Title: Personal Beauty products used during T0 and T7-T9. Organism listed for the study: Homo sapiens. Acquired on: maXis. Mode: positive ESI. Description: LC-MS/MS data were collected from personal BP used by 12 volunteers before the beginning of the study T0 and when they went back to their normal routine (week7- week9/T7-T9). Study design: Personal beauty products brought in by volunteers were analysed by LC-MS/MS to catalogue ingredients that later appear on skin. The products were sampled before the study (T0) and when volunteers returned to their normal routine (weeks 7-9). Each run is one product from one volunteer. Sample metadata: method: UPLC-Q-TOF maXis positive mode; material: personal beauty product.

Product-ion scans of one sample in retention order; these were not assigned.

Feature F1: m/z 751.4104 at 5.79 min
mz 104.108 intensity 41
mz 224.012 intensity 50
mz 242.051 intensity 32
mz 260.024 intensity 30
mz 337.106 intensity 40
mz 368.741 intensity 21
mz 443.315 intensity 27
mz 447.149 intensity 23
mz 451.215 intensity 30
mz 476.948 intensity 26
mz 485.259 intensity 30
mz 509.155 intensity 29
mz 545.382 intensity 39
mz 549.260 intensity 30
mz 557.135 intensity 24
mz 616.317 intensity 27
mz 619.203 intensity 20
mz 684.761 intensity 30
mz 716.969 intensity 26
mz 731.511 intensity 24
mz 732.737 intensity 26
mz 751.405 intensity 100

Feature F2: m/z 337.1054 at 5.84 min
mz 157.997 intensity 63
mz 161.017 intensity 68
mz 200.945 intensity 41
mz 213.109 intensity 33
mz 233.939 intensity 41
mz 233.981 intensity 100
mz 243.029 intensity 89
mz 255.031 intensity 50
mz 257.874 intensity 48
mz 295.132 intensity 54
mz 303.209 intensity 43
mz 319.288 intensity 35
mz 331.202 intensity 51
mz 332.216 intensity 57
mz 337.109 intensity 84

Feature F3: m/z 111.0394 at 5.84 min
mz 89.938 intensity 77
mz 99.015 intensity 100
mz 108.000 intensity 25

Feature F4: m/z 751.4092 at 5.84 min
mz 96.103 intensity 39
mz 124.081 intensity 42
mz 265.146 intensity 36
mz 322.912 intensity 26
mz 407.141 intensity 38
mz 419.085 intensity 34
mz 427.297 intensity 26
mz 434.888 intensity 23
mz 473.333 intensity 23
mz 492.061 intensity 32
mz 508.832 intensity 35
mz 589.345 intensity 23
mz 589.379 intensity 29
mz 592.104 intensity 32
mz 609.348 intensity 24
mz 627.387 intensity 36
mz 636.924 intensity 25
mz 643.039 intensity 29
mz 663.926 intensity 28
mz 674.375 intensity 24
mz 739.019 intensity 27
mz 751.407 intensity 100

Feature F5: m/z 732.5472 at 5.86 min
mz 85.030 intensity 27
mz 116.081 intensity 31
mz 145.049 intensity 58
mz 163.058 intensity 76
mz 173.115 intensity 42
mz 175.154 intensity 29
mz 184.063 intensity 31
mz 217.186 intensity 28
mz 233.177 intensity 58
mz 291.217 intensity 48
mz 325.115 intensity 36
mz 325.181 intensity 33
mz 393.253 intensity 26
mz 412.970 intensity 28
mz 523.406 intensity 29
mz 525.122 intensity 32
mz 526.280 intensity 29
mz 547.579 intensity 27
mz 644.356 intensity 28
mz 715.514 intensity 37
mz 716.511 intensity 40
mz 732.544 intensity 100

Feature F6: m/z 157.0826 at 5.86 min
mz 97.991 intensity 23
mz 131.456 intensity 22
mz 157.081 intensity 100

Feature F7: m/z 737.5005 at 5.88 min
mz 104.106 intensity 18
mz 233.179 intensity 12
mz 408.305 intensity 12
mz 426.849 intensity 14
mz 530.319 intensity 10
mz 537.084 intensity 15
mz 558.830 intensity 17
mz 580.892 intensity 10
mz 594.865 intensity 12
mz 613.231 intensity 12
mz 626.083 intensity 10
mz 640.064 intensity 14
mz 653.202 intensity 15
mz 654.020 intensity 10
mz 693.178 intensity 8
mz 693.388 intensity 17
mz 694.865 intensity 6
mz 699.926 intensity 6
mz 723.425 intensity 11
mz 737.499 intensity 100

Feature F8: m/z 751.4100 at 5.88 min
mz 157.081 intensity 31
mz 216.922 intensity 50
mz 226.950 intensity 30
mz 302.151 intensity 27
mz 326.214 intensity 21
mz 333.940 intensity 45
mz 336.922 intensity 23
mz 347.094 intensity 25
mz 372.852 intensity 31
mz 401.852 intensity 44
mz 454.757 intensity 21
mz 469.147 intensity 53
mz 510.142 intensity 20
mz 526.207 intensity 42
mz 589.346 intensity 80
mz 590.359 intensity 25
mz 652.252 intensity 20
mz 680.004 intensity 36
mz 703.275 intensity 27
mz 733.485 intensity 28
mz 749.068 intensity 29
mz 751.409 intensity 100

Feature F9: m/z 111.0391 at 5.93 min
mz 79.016 intensity 100
mz 87.008 intensity 93
mz 88.022 intensity 53
mz 90.009 intensity 67
mz 91.116 intensity 11
mz 96.012 intensity 45
mz 97.028 intensity 58
mz 99.012 intensity 57
mz 99.959 intensity 14
mz 100.033 intensity 43
mz 108.022 intensity 48

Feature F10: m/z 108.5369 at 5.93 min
mz 86.005 intensity 43
mz 89.508 intensity 44
mz 90.693 intensity 8
mz 97.514 intensity 23
mz 98.512 intensity 100
mz 100.526 intensity 41

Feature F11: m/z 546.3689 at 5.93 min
mz 140.070 intensity 17
mz 219.015 intensity 21
mz 250.911 intensity 15
mz 289.007 intensity 11
mz 311.192 intensity 16
mz 323.180 intensity 16
mz 332.368 intensity 13
mz 353.315 intensity 21
mz 369.207 intensity 13
mz 393.719 intensity 15
mz 442.015 intensity 15
mz 447.288 intensity 13
mz 457.287 intensity 13
mz 503.323 intensity 27
mz 504.320 intensity 14
mz 506.167 intensity 11
mz 518.673 intensity 13
mz 538.048 intensity 10
mz 543.424 intensity 19
mz 543.637 intensity 12
mz 543.999 intensity 13
mz 546.368 intensity 100

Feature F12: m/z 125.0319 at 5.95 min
mz 88.930 intensity 61
mz 99.025 intensity 71
mz 102.025 intensity 80
mz 107.066 intensity 67
mz 111.992 intensity 100

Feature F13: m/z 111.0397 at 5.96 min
mz 87.004 intensity 62
mz 91.029 intensity 24
mz 97.027 intensity 13
mz 98.871 intensity 65
mz 99.015 intensity 100
mz 101.027 intensity 57
mz 106.031 intensity 56
mz 107.022 intensity 19
mz 109.041 intensity 57

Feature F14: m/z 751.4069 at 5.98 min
mz 145.052 intensity 31
mz 173.024 intensity 47
mz 316.191 intensity 30
mz 434.871 intensity 24
mz 439.164 intensity 25
mz 456.789 intensity 32
mz 469.126 intensity 28
mz 474.831 intensity 26
mz 476.882 intensity 28
mz 487.560 intensity 32
mz 509.154 intensity 30
mz 512.115 intensity 35
mz 536.006 intensity 34
mz 559.788 intensity 24
mz 563.006 intensity 30
mz 573.479 intensity 36
mz 589.365 intensity 26
mz 595.001 intensity 30
mz 612.261 intensity 38
mz 728.314 intensity 32
mz 749.791 intensity 26
mz 751.403 intensity 100

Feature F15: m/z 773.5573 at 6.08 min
mz 102.067 intensity 31
mz 108.115 intensity 22
mz 117.091 intensity 100
mz 152.871 intensity 23
mz 173.066 intensity 31
mz 175.132 intensity 81
mz 231.152 intensity 25
mz 233.180 intensity 43
mz 260.155 intensity 31
mz 291.219 intensity 35
mz 292.225 intensity 22
mz 349.260 intensity 27
mz 350.259 intensity 20
mz 471.980 intensity 23
mz 516.176 intensity 20
mz 581.432 intensity 22
mz 639.500 intensity 21
mz 648.064 intensity 23
mz 661.402 intensity 26
mz 681.243 intensity 21
mz 695.754 intensity 28
mz 773.562 intensity 88

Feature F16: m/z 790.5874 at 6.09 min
mz 99.080 intensity 7
mz 115.074 intensity 8
mz 115.091 intensity 10
mz 117.090 intensity 31
mz 157.120 intensity 8
mz 175.135 intensity 17
mz 176.131 intensity 8
mz 216.919 intensity 8
mz 233.172 intensity 13
mz 236.191 intensity 10
mz 291.222 intensity 10
mz 314.842 intensity 8
mz 349.264 intensity 8
mz 363.946 intensity 9
mz 394.200 intensity 7
mz 407.305 intensity 14
mz 408.305 intensity 7
mz 595.097 intensity 8
mz 773.546 intensity 10
mz 774.559 intensity 18
mz 774.599 intensity 7
mz 790.586 intensity 100

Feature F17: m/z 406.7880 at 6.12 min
mz 85.028 intensity 50
mz 86.037 intensity 30
mz 99.078 intensity 31
mz 103.041 intensity 37
mz 115.074 intensity 30
mz 117.094 intensity 30
mz 127.037 intensity 100
mz 145.050 intensity 88
mz 146.048 intensity 30
mz 146.064 intensity 41
mz 152.076 intensity 30
mz 163.062 intensity 36
mz 186.126 intensity 30
mz 201.015 intensity 51
mz 215.145 intensity 30
mz 227.054 intensity 32
mz 235.102 intensity 31
mz 249.107 intensity 32
mz 332.215 intensity 38
mz 351.162 intensity 33
mz 361.190 intensity 40
mz 386.002 intensity 34

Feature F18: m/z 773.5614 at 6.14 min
mz 115.081 intensity 15
mz 117.091 intensity 100
mz 118.093 intensity 12
mz 132.983 intensity 15
mz 175.134 intensity 57
mz 176.139 intensity 15
mz 215.178 intensity 13
mz 233.174 intensity 69
mz 247.044 intensity 17
mz 247.087 intensity 13
mz 277.001 intensity 15
mz 291.217 intensity 35
mz 293.235 intensity 15
mz 325.109 intensity 15
mz 337.115 intensity 13
mz 349.258 intensity 16
mz 350.276 intensity 12
mz 408.293 intensity 13
mz 425.364 intensity 15
mz 465.460 intensity 17
mz 596.413 intensity 18
mz 773.562 intensity 29

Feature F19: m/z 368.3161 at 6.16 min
mz 99.045 intensity 14
mz 101.061 intensity 12
mz 106.090 intensity 21
mz 109.101 intensity 10
mz 183.098 intensity 8
mz 224.012 intensity 14
mz 225.885 intensity 8
mz 244.096 intensity 9
mz 247.022 intensity 5
mz 268.253 intensity 10
mz 273.883 intensity 7
mz 282.206 intensity 13
mz 307.258 intensity 12
mz 308.274 intensity 8
mz 327.306 intensity 10
mz 327.749 intensity 4
mz 365.856 intensity 6
mz 368.320 intensity 100

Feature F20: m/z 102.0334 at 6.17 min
mz 78.999 intensity 10
mz 79.019 intensity 48
mz 84.961 intensity 65
mz 88.026 intensity 61
mz 89.018 intensity 58
mz 97.030 intensity 100
mz 98.995 intensity 11

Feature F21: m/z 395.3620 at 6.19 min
mz 140.070 intensity 14
mz 153.093 intensity 18
mz 197.170 intensity 18
mz 215.145 intensity 26
mz 229.006 intensity 13
mz 235.980 intensity 19
mz 266.024 intensity 13
mz 274.966 intensity 17
mz 281.099 intensity 16
mz 283.972 intensity 16
mz 295.115 intensity 16
mz 295.231 intensity 16
mz 314.783 intensity 17
mz 316.195 intensity 14
mz 331.220 intensity 20
mz 344.953 intensity 18
mz 353.120 intensity 14
mz 369.890 intensity 13
mz 376.214 intensity 12
mz 379.317 intensity 20
mz 393.206 intensity 17
mz 395.363 intensity 100

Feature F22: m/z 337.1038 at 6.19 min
mz 80.949 intensity 46
mz 80.962 intensity 17
mz 99.116 intensity 47
mz 136.872 intensity 4
mz 196.983 intensity 41
mz 225.908 intensity 26
mz 227.885 intensity 40
mz 279.700 intensity 35
mz 295.190 intensity 49
mz 297.003 intensity 34
mz 297.239 intensity 35
mz 317.086 intensity 40
mz 320.284 intensity 31
mz 337.107 intensity 100

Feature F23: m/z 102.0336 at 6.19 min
mz 79.015 intensity 33
mz 82.433 intensity 10
mz 88.022 intensity 68
mz 97.027 intensity 36
mz 99.534 intensity 100

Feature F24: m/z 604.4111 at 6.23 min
mz 137.181 intensity 5
mz 210.107 intensity 8
mz 256.844 intensity 8
mz 264.894 intensity 7
mz 265.075 intensity 8
mz 290.960 intensity 7
mz 306.984 intensity 6
mz 384.761 intensity 8
mz 447.292 intensity 5
mz 449.304 intensity 6
mz 455.100 intensity 10
mz 474.450 intensity 8
mz 475.208 intensity 7
mz 504.304 intensity 6
mz 539.344 intensity 9
mz 545.307 intensity 7
mz 557.242 intensity 9
mz 561.364 intensity 26
mz 563.355 intensity 7
mz 596.301 intensity 6
mz 602.453 intensity 6
mz 604.414 intensity 100

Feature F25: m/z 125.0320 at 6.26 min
mz 89.970 intensity 39
mz 113.038 intensity 53
mz 125.032 intensity 100

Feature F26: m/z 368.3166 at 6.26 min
mz 88.078 intensity 54
mz 179.019 intensity 30
mz 194.086 intensity 30
mz 208.873 intensity 43
mz 214.059 intensity 19
mz 221.896 intensity 36
mz 235.126 intensity 56
mz 241.945 intensity 44
mz 252.940 intensity 34
mz 268.260 intensity 40
mz 273.021 intensity 47
mz 307.036 intensity 31
mz 307.262 intensity 78
mz 351.132 intensity 21
mz 366.195 intensity 38
mz 368.322 intensity 100

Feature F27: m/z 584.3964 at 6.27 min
mz 85.028 intensity 20
mz 99.041 intensity 19
mz 102.013 intensity 17
mz 109.043 intensity 19
mz 144.029 intensity 24
mz 145.049 intensity 100
mz 145.138 intensity 20
mz 157.119 intensity 32
mz 163.058 intensity 72
mz 181.070 intensity 26
mz 191.038 intensity 21
mz 215.166 intensity 31
mz 251.091 intensity 22
mz 292.217 intensity 19
mz 312.174 intensity 18
mz 326.160 intensity 19
mz 365.141 intensity 22
mz 387.319 intensity 20
mz 398.197 intensity 21
mz 468.282 intensity 31
mz 479.242 intensity 20
mz 582.464 intensity 19

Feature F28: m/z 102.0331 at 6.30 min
mz 79.020 intensity 100
mz 88.012 intensity 23
mz 91.124 intensity 7
mz 97.029 intensity 42
mz 99.897 intensity 17

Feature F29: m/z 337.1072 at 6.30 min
mz 125.033 intensity 25
mz 131.967 intensity 3
mz 151.097 intensity 34
mz 161.093 intensity 24
mz 167.013 intensity 18
mz 213.144 intensity 43
mz 233.772 intensity 21
mz 253.026 intensity 25
mz 257.086 intensity 29
mz 275.148 intensity 20
mz 278.883 intensity 30
mz 292.893 intensity 35
mz 293.182 intensity 22
mz 295.163 intensity 26
mz 325.209 intensity 26
mz 331.202 intensity 18
mz 335.158 intensity 26
mz 335.241 intensity 22
mz 337.105 intensity 100

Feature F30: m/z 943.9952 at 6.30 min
mz 163.067 intensity 26
mz 254.895 intensity 19
mz 308.236 intensity 28
mz 366.309 intensity 28
mz 467.126 intensity 18
mz 491.079 intensity 23
mz 512.205 intensity 21
mz 577.824 intensity 19
mz 631.102 intensity 26
mz 647.330 intensity 24
mz 687.229 intensity 22
mz 734.923 intensity 18
mz 763.276 intensity 23
mz 779.465 intensity 22
mz 780.436 intensity 22
mz 785.292 intensity 22
mz 849.269 intensity 22
mz 851.223 intensity 22
mz 928.380 intensity 18
mz 941.483 intensity 51
mz 941.547 intensity 22
mz 944.004 intensity 100

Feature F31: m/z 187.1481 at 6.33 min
mz 140.058 intensity 37
mz 170.097 intensity 28
mz 187.146 intensity 100

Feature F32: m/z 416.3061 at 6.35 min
mz 99.078 intensity 43
mz 108.085 intensity 100
mz 117.090 intensity 56
mz 137.106 intensity 39
mz 140.074 intensity 35
mz 166.128 intensity 63
mz 175.133 intensity 52
mz 195.148 intensity 37
mz 233.173 intensity 75
mz 251.179 intensity 36
mz 263.059 intensity 56
mz 282.280 intensity 43
mz 283.162 intensity 38
mz 291.228 intensity 46
mz 292.229 intensity 32
mz 297.106 intensity 35
mz 330.201 intensity 41
mz 333.224 intensity 31
mz 350.890 intensity 38
mz 361.171 intensity 38
mz 392.678 intensity 43
mz 407.221 intensity 32

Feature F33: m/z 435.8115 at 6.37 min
mz 81.032 intensity 30
mz 85.029 intensity 32
mz 117.090 intensity 80
mz 135.103 intensity 33
mz 157.104 intensity 77
mz 176.129 intensity 34
mz 182.019 intensity 38
mz 186.124 intensity 100
mz 197.201 intensity 34
mz 204.156 intensity 31
mz 216.054 intensity 32
mz 232.130 intensity 37
mz 233.180 intensity 49
mz 265.088 intensity 31
mz 273.190 intensity 32
mz 313.194 intensity 32
mz 329.194 intensity 48
mz 331.211 intensity 45
mz 371.256 intensity 33
mz 389.249 intensity 46
mz 416.323 intensity 38
mz 429.284 intensity 42

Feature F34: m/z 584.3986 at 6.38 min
mz 115.036 intensity 35
mz 139.074 intensity 43
mz 145.048 intensity 100
mz 163.064 intensity 76
mz 165.079 intensity 33
mz 181.070 intensity 44
mz 186.968 intensity 42
mz 191.038 intensity 35
mz 217.075 intensity 37
mz 254.137 intensity 36
mz 303.154 intensity 39
mz 307.263 intensity 35
mz 312.164 intensity 58
mz 325.113 intensity 39
mz 387.300 intensity 37
mz 406.324 intensity 42
mz 407.322 intensity 44
mz 421.062 intensity 35
mz 442.044 intensity 37
mz 508.164 intensity 44
mz 525.236 intensity 36
mz 529.624 intensity 37

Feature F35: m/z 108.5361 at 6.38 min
mz 86.508 intensity 46
mz 98.513 intensity 100
mz 100.027 intensity 10

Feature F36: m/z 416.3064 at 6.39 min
mz 79.068 intensity 23
mz 87.044 intensity 38
mz 97.067 intensity 19
mz 99.079 intensity 30
mz 108.086 intensity 100
mz 117.092 intensity 52
mz 137.106 intensity 80
mz 159.138 intensity 17
mz 166.130 intensity 45
mz 175.132 intensity 80
mz 182.988 intensity 15
mz 204.152 intensity 23
mz 233.177 intensity 43
mz 263.066 intensity 15
mz 263.195 intensity 17
mz 273.206 intensity 18
mz 291.214 intensity 33
mz 313.680 intensity 16
mz 320.224 intensity 18
mz 360.126 intensity 15
mz 389.259 intensity 15
mz 391.219 intensity 15

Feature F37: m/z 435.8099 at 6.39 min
mz 81.030 intensity 26
mz 101.101 intensity 21
mz 107.971 intensity 21
mz 117.092 intensity 19
mz 139.144 intensity 19
mz 157.104 intensity 100
mz 175.133 intensity 19
mz 186.124 intensity 90
mz 186.148 intensity 18
mz 206.138 intensity 19
mz 215.144 intensity 56
mz 244.173 intensity 35
mz 273.186 intensity 19
mz 288.922 intensity 18
mz 291.218 intensity 19
mz 292.226 intensity 19
mz 320.238 intensity 19
mz 326.110 intensity 19
mz 389.252 intensity 23
mz 406.207 intensity 21
mz 416.310 intensity 21
mz 427.293 intensity 24

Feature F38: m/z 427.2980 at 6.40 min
mz 81.032 intensity 41
mz 108.086 intensity 23
mz 115.074 intensity 27
mz 117.090 intensity 100
mz 118.093 intensity 23
mz 140.067 intensity 21
mz 141.076 intensity 21
mz 157.102 intensity 68
mz 157.128 intensity 24
mz 158.109 intensity 22
mz 175.132 intensity 43
mz 186.127 intensity 50
mz 215.150 intensity 25
mz 233.179 intensity 26
mz 244.165 intensity 24
mz 273.181 intensity 27
mz 295.119 intensity 21
mz 309.238 intensity 29
mz 331.228 intensity 21
mz 387.367 intensity 23
mz 389.258 intensity 26
mz 390.253 intensity 27

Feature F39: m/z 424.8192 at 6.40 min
mz 81.031 intensity 62
mz 108.084 intensity 40
mz 115.076 intensity 29
mz 117.091 intensity 51
mz 137.106 intensity 58
mz 157.103 intensity 53
mz 166.124 intensity 25
mz 167.134 intensity 27
mz 175.134 intensity 40
mz 186.122 intensity 55
mz 187.148 intensity 32
mz 193.148 intensity 31
mz 204.151 intensity 44
mz 210.854 intensity 27
mz 215.149 intensity 34
mz 233.177 intensity 100
mz 262.196 intensity 41
mz 298.860 intensity 25
mz 302.203 intensity 27
mz 313.199 intensity 29
mz 329.198 intensity 33
mz 389.251 intensity 47

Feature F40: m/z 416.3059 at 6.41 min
mz 99.080 intensity 41
mz 108.086 intensity 100
mz 109.089 intensity 22
mz 117.090 intensity 43
mz 125.031 intensity 15
mz 137.107 intensity 43
mz 146.110 intensity 27
mz 157.124 intensity 19
mz 166.127 intensity 64
mz 175.132 intensity 81
mz 177.133 intensity 17
mz 195.154 intensity 30
mz 204.153 intensity 19
mz 218.077 intensity 14
mz 234.179 intensity 17
mz 262.218 intensity 19
mz 275.197 intensity 15
mz 279.023 intensity 17
mz 309.227 intensity 18
mz 331.220 intensity 19
mz 380.142 intensity 17
mz 399.198 intensity 14

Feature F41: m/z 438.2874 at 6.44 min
mz 117.098 intensity 26
mz 186.123 intensity 62
mz 206.138 intensity 33
mz 221.144 intensity 22
mz 221.239 intensity 14
mz 224.134 intensity 33
mz 244.168 intensity 25
mz 291.218 intensity 14
mz 313.198 intensity 37
mz 321.128 intensity 28
mz 325.231 intensity 21
mz 362.056 intensity 29
mz 367.163 intensity 25
mz 393.960 intensity 16
mz 406.231 intensity 26
mz 419.782 intensity 30
mz 427.285 intensity 23
mz 429.309 intensity 37
mz 435.796 intensity 25
mz 436.274 intensity 28
mz 436.359 intensity 33
mz 438.286 intensity 100

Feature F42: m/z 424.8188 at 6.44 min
mz 101.095 intensity 100
mz 108.088 intensity 59
mz 115.081 intensity 51
mz 117.088 intensity 92
mz 157.125 intensity 65
mz 166.125 intensity 46
mz 176.131 intensity 52
mz 186.126 intensity 74
mz 204.151 intensity 79
mz 215.149 intensity 43
mz 233.173 intensity 55
mz 262.038 intensity 55
mz 264.182 intensity 54
mz 274.159 intensity 46
mz 274.212 intensity 50
mz 291.224 intensity 61
mz 318.189 intensity 66
mz 320.302 intensity 55
mz 323.155 intensity 47
mz 324.333 intensity 83
mz 409.326 intensity 57
mz 423.177 intensity 60

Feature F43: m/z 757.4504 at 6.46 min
mz 133.086 intensity 60
mz 145.053 intensity 57
mz 163.063 intensity 43
mz 177.109 intensity 40
mz 196.049 intensity 45
mz 227.204 intensity 38
mz 282.197 intensity 59
mz 285.049 intensity 47
mz 325.120 intensity 52
mz 325.152 intensity 37
mz 326.114 intensity 61
mz 392.308 intensity 100
mz 412.874 intensity 40
mz 433.343 intensity 37
mz 487.245 intensity 45
mz 505.358 intensity 45
mz 506.879 intensity 36
mz 549.302 intensity 42
mz 664.116 intensity 40
mz 674.071 intensity 47
mz 714.544 intensity 52
mz 755.524 intensity 37

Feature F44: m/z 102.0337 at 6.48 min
mz 79.016 intensity 100
mz 82.024 intensity 44
mz 84.962 intensity 49
mz 88.024 intensity 57
mz 97.029 intensity 64

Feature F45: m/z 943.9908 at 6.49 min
mz 140.072 intensity 43
mz 273.975 intensity 31
mz 293.219 intensity 37
mz 296.832 intensity 37
mz 302.998 intensity 29
mz 443.818 intensity 34
mz 472.188 intensity 31
mz 519.348 intensity 33
mz 524.940 intensity 31
mz 560.843 intensity 50
mz 637.827 intensity 50
mz 639.802 intensity 37
mz 675.362 intensity 34
mz 676.851 intensity 33
mz 690.626 intensity 29
mz 776.903 intensity 31
mz 844.132 intensity 29
mz 890.611 intensity 32
mz 898.155 intensity 32
mz 906.911 intensity 31
mz 941.541 intensity 33
mz 943.983 intensity 100

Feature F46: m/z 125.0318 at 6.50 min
mz 81.015 intensity 63
mz 89.943 intensity 100
mz 97.027 intensity 83
mz 110.038 intensity 86

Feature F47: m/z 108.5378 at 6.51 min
mz 87.000 intensity 43
mz 90.529 intensity 46
mz 90.947 intensity 41
mz 96.012 intensity 49
mz 97.512 intensity 47
mz 98.513 intensity 100
mz 98.679 intensity 11
mz 98.711 intensity 10

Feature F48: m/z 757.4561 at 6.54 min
mz 89.061 intensity 51
mz 95.885 intensity 41
mz 122.979 intensity 59
mz 127.037 intensity 37
mz 140.065 intensity 45
mz 145.047 intensity 44
mz 146.054 intensity 98
mz 163.062 intensity 100
mz 164.066 intensity 38
mz 199.120 intensity 56
mz 245.094 intensity 58
mz 265.169 intensity 79
mz 286.073 intensity 37
mz 289.089 intensity 56
mz 325.114 intensity 53
mz 582.589 intensity 59
mz 612.242 intensity 43
mz 617.353 intensity 43
mz 661.413 intensity 42
mz 666.130 intensity 53
mz 722.986 intensity 41
mz 751.060 intensity 48

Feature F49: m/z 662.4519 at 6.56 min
mz 102.064 intensity 36
mz 124.081 intensity 43
mz 133.084 intensity 27
mz 164.104 intensity 38
mz 233.969 intensity 29
mz 238.943 intensity 31
mz 298.166 intensity 28
mz 312.294 intensity 25
mz 365.138 intensity 23
mz 383.121 intensity 26
mz 397.162 intensity 23
mz 398.114 intensity 30
mz 503.161 intensity 22
mz 550.020 intensity 25
mz 619.399 intensity 33
mz 619.433 intensity 56
mz 636.693 intensity 23
mz 641.497 intensity 31
mz 655.923 intensity 28
mz 657.940 intensity 23
mz 660.426 intensity 38
mz 662.456 intensity 100

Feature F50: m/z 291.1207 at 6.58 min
mz 149.046 intensity 16
mz 167.056 intensity 18
mz 168.050 intensity 18
mz 168.083 intensity 11
mz 169.036 intensity 7
mz 183.168 intensity 12
mz 194.981 intensity 8
mz 209.084 intensity 9
mz 211.060 intensity 9
mz 212.063 intensity 13
mz 227.099 intensity 9
mz 239.964 intensity 15
mz 251.132 intensity 8
mz 255.262 intensity 8
mz 256.239 intensity 10
mz 269.022 intensity 8
mz 269.140 intensity 27
mz 270.154 intensity 10
mz 270.972 intensity 9
mz 275.258 intensity 10
mz 283.922 intensity 7
mz 291.118 intensity 100

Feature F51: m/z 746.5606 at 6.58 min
mz 89.056 intensity 37
mz 102.061 intensity 37
mz 133.088 intensity 73
mz 146.093 intensity 37
mz 177.109 intensity 26
mz 195.982 intensity 27
mz 221.140 intensity 39
mz 226.947 intensity 43
mz 250.829 intensity 34
mz 269.244 intensity 28
mz 283.260 intensity 61
mz 284.271 intensity 34
mz 318.196 intensity 39
mz 327.209 intensity 30
mz 330.870 intensity 27
mz 352.960 intensity 34
mz 656.932 intensity 49
mz 686.911 intensity 36
mz 701.346 intensity 30
mz 729.546 intensity 37
mz 744.541 intensity 85
mz 746.564 intensity 100

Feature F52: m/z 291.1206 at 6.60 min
mz 107.072 intensity 13
mz 133.049 intensity 13
mz 144.875 intensity 9
mz 149.046 intensity 21
mz 161.065 intensity 14
mz 167.056 intensity 32
mz 169.038 intensity 10
mz 170.037 intensity 12
mz 189.970 intensity 6
mz 210.084 intensity 9
mz 211.059 intensity 12
mz 233.043 intensity 8
mz 240.784 intensity 7
mz 266.939 intensity 10
mz 269.143 intensity 30
mz 270.134 intensity 11
mz 271.824 intensity 7
mz 275.253 intensity 10
mz 288.976 intensity 5
mz 289.077 intensity 5
mz 289.172 intensity 7
mz 291.120 intensity 100

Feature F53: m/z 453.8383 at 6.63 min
mz 99.083 intensity 23
mz 101.103 intensity 23
mz 108.085 intensity 24
mz 117.092 intensity 31
mz 137.107 intensity 63
mz 146.112 intensity 28
mz 157.104 intensity 19
mz 157.123 intensity 62
mz 166.129 intensity 37
mz 175.132 intensity 100
mz 176.139 intensity 20
mz 186.125 intensity 43
mz 204.153 intensity 68
mz 215.147 intensity 32
mz 233.175 intensity 79
mz 262.196 intensity 88
mz 291.217 intensity 31
mz 302.704 intensity 21
mz 313.194 intensity 22
mz 389.256 intensity 28
mz 409.238 intensity 21
mz 442.809 intensity 22

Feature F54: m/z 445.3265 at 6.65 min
mz 87.045 intensity 19
mz 99.081 intensity 21
mz 100.122 intensity 11
mz 101.059 intensity 11
mz 105.025 intensity 10
mz 108.086 intensity 100
mz 115.076 intensity 15
mz 117.091 intensity 62
mz 137.107 intensity 66
mz 157.122 intensity 15
mz 166.128 intensity 46
mz 175.132 intensity 39
mz 204.152 intensity 44
mz 233.177 intensity 30
mz 234.181 intensity 15
mz 251.179 intensity 21
mz 262.194 intensity 9
mz 262.705 intensity 10
mz 291.215 intensity 13
mz 309.234 intensity 16
mz 439.848 intensity 10
mz 443.333 intensity 49

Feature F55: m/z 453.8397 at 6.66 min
mz 99.081 intensity 26
mz 117.091 intensity 87
mz 137.106 intensity 34
mz 146.110 intensity 23
mz 157.104 intensity 74
mz 175.135 intensity 100
mz 186.125 intensity 71
mz 195.145 intensity 28
mz 204.153 intensity 35
mz 215.146 intensity 37
mz 224.176 intensity 23
mz 233.173 intensity 88
mz 234.181 intensity 34
mz 291.215 intensity 31
mz 292.228 intensity 22
mz 313.204 intensity 52
mz 331.209 intensity 24
mz 362.733 intensity 21
mz 389.259 intensity 21
mz 390.253 intensity 30
mz 447.295 intensity 49
mz 452.289 intensity 26

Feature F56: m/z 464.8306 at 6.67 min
mz 81.030 intensity 17
mz 117.092 intensity 31
mz 133.088 intensity 16
mz 157.105 intensity 21
mz 166.131 intensity 12
mz 175.131 intensity 28
mz 177.113 intensity 12
mz 186.125 intensity 43
mz 215.147 intensity 100
mz 223.129 intensity 14
mz 244.165 intensity 25
mz 273.190 intensity 29
mz 302.214 intensity 16
mz 313.198 intensity 25
mz 331.209 intensity 19
mz 389.251 intensity 36
mz 390.256 intensity 11
mz 445.275 intensity 13
mz 445.321 intensity 13
mz 447.293 intensity 19
mz 448.303 intensity 13
mz 456.320 intensity 32

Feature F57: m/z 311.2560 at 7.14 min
mz 189.004 intensity 8
mz 194.971 intensity 9
mz 203.890 intensity 4
mz 247.191 intensity 9
mz 271.156 intensity 8
mz 275.158 intensity 9
mz 275.230 intensity 6
mz 285.882 intensity 8
mz 309.277 intensity 7
mz 311.255 intensity 100

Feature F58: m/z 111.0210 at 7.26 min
mz 87.002 intensity 100
mz 87.022 intensity 80
mz 88.022 intensity 99
mz 96.006 intensity 71
mz 97.027 intensity 69
mz 99.017 intensity 94
mz 108.958 intensity 17
mz 109.029 intensity 29

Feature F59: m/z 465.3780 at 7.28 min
mz 89.057 intensity 32
mz 90.064 intensity 34
mz 97.100 intensity 42
mz 127.143 intensity 39
mz 133.088 intensity 51
mz 158.975 intensity 41
mz 183.211 intensity 34
mz 210.116 intensity 47
mz 221.139 intensity 40
mz 223.067 intensity 41
mz 231.059 intensity 26
mz 283.174 intensity 100
mz 293.866 intensity 33
mz 299.857 intensity 26
mz 315.284 intensity 32
mz 327.047 intensity 33
mz 332.941 intensity 38
mz 365.157 intensity 38
mz 381.100 intensity 28
mz 396.810 intensity 29
mz 426.952 intensity 44
mz 463.275 intensity 48

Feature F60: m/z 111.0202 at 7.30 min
mz 87.004 intensity 100
mz 88.023 intensity 94
mz 96.012 intensity 68
mz 98.952 intensity 68
mz 99.013 intensity 81
mz 100.029 intensity 87
